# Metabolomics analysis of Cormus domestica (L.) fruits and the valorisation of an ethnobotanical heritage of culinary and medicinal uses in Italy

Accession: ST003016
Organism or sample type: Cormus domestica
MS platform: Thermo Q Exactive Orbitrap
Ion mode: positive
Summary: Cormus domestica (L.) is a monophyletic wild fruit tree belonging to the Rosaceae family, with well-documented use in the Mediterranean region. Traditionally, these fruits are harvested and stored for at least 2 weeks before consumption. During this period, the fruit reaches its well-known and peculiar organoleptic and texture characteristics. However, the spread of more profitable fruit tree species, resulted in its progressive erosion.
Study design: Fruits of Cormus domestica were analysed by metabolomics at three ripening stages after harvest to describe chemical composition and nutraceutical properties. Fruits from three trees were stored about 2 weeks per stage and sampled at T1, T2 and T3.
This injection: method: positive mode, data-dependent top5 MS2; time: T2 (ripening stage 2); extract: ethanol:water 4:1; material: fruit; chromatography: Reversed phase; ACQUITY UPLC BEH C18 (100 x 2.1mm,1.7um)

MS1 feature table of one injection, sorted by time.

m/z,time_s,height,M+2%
159.065,554,8.7e5,-
365.277,555,5.7e6,-
343.295,555,5.4e6,-
249.185,555,4.1e6,-
141.958,555,2.4e6,-
271.167,555,2.0e6,-
301.177,555,1.2e6,-
378.321,555,1.1e6,-
119.085,555,7.5e5,-
306.279,556,5.4e6,-
281.172,556,1.4e6,-
453.336,556,3.0e6,-
309.203,556,2.6e6,-
256.263,556,1.5e6,-
285.204,556,1.2e6,-
335.219,557,3.2e6,-
219.174,557,1.1e6,-
393.261,557,1.0e6,-
333.203,557,9.9e5,-
295.226,557,9.3e5,-
191.085,558,4.1e6,-
340.357,558,8.6e5,-
221.151,559,1.7e6,-
225.182,559,1.3e6,-
279.193,559,1.2e6,-
141.958,560,2.5e6,-
349.235,560,1.8e6,-
457.277,560,8.3e5,-
163.075,560,4.2e6,-
318.315,560,2.3e6,-
381.261,560,1.7e6,-
289.214,560,7.0e5,-
195.102,561,3.4e6,-
273.146,561,3.1e6,-
379.245,561,2.7e6,-
200.201,561,2.0e6,-
203.049,561,1.5e6,-
343.154,561,1.5e6,-
487.342,561,1.2e6,-
185.057,561,1.1e6,-
177.091,561,7.3e5,-
509.324,562,5.5e6,-
201.088,563,3.6e6,-
161.096,563,3.3e6,-
159.117,563,3.0e6,-
255.193,563,1.6e6,-
177.127,563,1.5e6,-
305.151,563,1.3e6,-
284.222,563,1.3e6,-
175.112,563,1.1e6,-
349.141,563,1.1e6,-
193.122,563,8.8e5,-
273.182,564,1.3e6,-
173.985,564,3.7e6,-
255.243,564,1.9e6,-
137.060,564,7.2e5,-
292.225,564,7.0e5,-
251.164,565,1.4e6,-
348.326,567,7.1e6,-
579.293,567,5.2e6,-
324.217,567,3.3e6,-
317.115,567,3.3e6,-
338.232,567,3.1e6,-
453.336,567,1.8e6,-
489.357,567,1.6e6,-
223.096,567,9.4e5,-
191.143,567,9.0e5,-
135.080,567,8.4e5,-
269.247,567,5.4e6,-
278.248,567,8.9e5,-
159.065,567,8.5e5,-
471.346,567,7.1e5,-
305.211,568,7.5e6,-
515.551,568,6.7e6,-
349.271,568,4.5e6,-
280.261,568,4.0e6,-
309.279,568,9.8e5,-
281.209,568,6.5e5,-
483.345,568,6.5e5,-
313.143,569,2.9e6,-
326.245,569,2.1e6,-
98.984,569,1.9e6,-
211.109,569,1.2e6,-
329.316,569,7.6e5,-
338.266,570,6.7e6,12
318.240,570,3.1e6,-
295.167,570,1.4e6,-
271.220,570,1.1e6,-
509.324,570,1.0e6,-
296.258,570,1.0e6,-
487.341,570,9.4e5,-
312.230,570,7.6e5,-
259.190,571,3.0e6,-
323.219,571,1.1e6,-
255.193,571,9.8e5,-
403.281,571,8.9e5,-
145.049,571,7.4e6,-
317.115,571,6.3e6,-
324.217,571,4.5e6,-
338.232,571,3.9e6,-
